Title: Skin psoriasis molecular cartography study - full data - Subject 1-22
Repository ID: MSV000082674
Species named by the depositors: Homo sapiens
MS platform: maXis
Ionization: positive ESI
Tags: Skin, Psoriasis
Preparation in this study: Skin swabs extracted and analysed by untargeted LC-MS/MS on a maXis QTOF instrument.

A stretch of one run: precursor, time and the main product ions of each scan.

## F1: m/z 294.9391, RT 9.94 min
{"MZ": [80.9475,90.9754,115.9621,127.1123,158.9636,160.9665,175.8457,192.1204,223.1357,226.9555,228.8827,244.9602,247.9750,263.1064,293.2274],
 "h": [37.5,88.8,27.6,44.1,100.0,36.8,27.0,13.8,21.1,75.0,18.4,34.9,38.2,22.4,25.7]}

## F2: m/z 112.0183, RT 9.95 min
{"MZ": [86.9408,100.0124,101.0128,109.0218],
 "h": [91.7,100.0,96.7,33.3]}

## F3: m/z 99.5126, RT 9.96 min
{"MZ": [74.9443,75.9268,79.0168,80.0201,88.0053,88.0239,89.0036,89.0244,91.0277,93.9730,97.0098,97.0269,98.0058],
 "h": [6.9,6.9,10.3,6.9,37.6,50.8,7.9,8.1,8.6,6.8,100.0,26.5,43.2]}

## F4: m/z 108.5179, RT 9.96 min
{"MZ": [77.9986,88.0080,89.0067,89.9583,90.9483,96.9956,97.0269,97.0935,97.9809,98.0130,100.0143,101.0128,106.0149,106.9477],
 "h": [14.8,12.5,11.1,8.1,9.6,10.6,9.4,7.7,5.8,100.0,13.0,15.4,23.4,10.7]}

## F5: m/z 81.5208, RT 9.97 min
{"MZ": [79.0174,79.0715,79.3759,79.5176,81.5193],
 "h": [100.0,6.9,5.7,23.4,26.0]}

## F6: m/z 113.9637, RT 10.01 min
{"MZ": [83.0354,90.9526,91.0038,97.9729,102.0121,113.9634],
 "h": [16.2,19.3,17.3,12.8,16.8,100.0]}

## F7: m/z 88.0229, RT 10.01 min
{"MZ": [79.0166,82.0006,86.0070,88.0266],
 "h": [100.0,16.4,38.8,48.5]}

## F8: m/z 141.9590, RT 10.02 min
{"MZ": [84.9576,88.9278,97.9709,97.9847,102.9721,108.9572,112.0458,113.9628,116.9688,120.0279,124.9517,125.9893,130.0084,131.0213,131.9757,137.9578,139.9920,141.9593],
 "h": [52.9,42.5,57.5,67.8,49.4,18.4,68.9,100.0,46.0,44.8,59.8,68.9,63.2,77.0,64.4,28.7,36.8,41.4]}
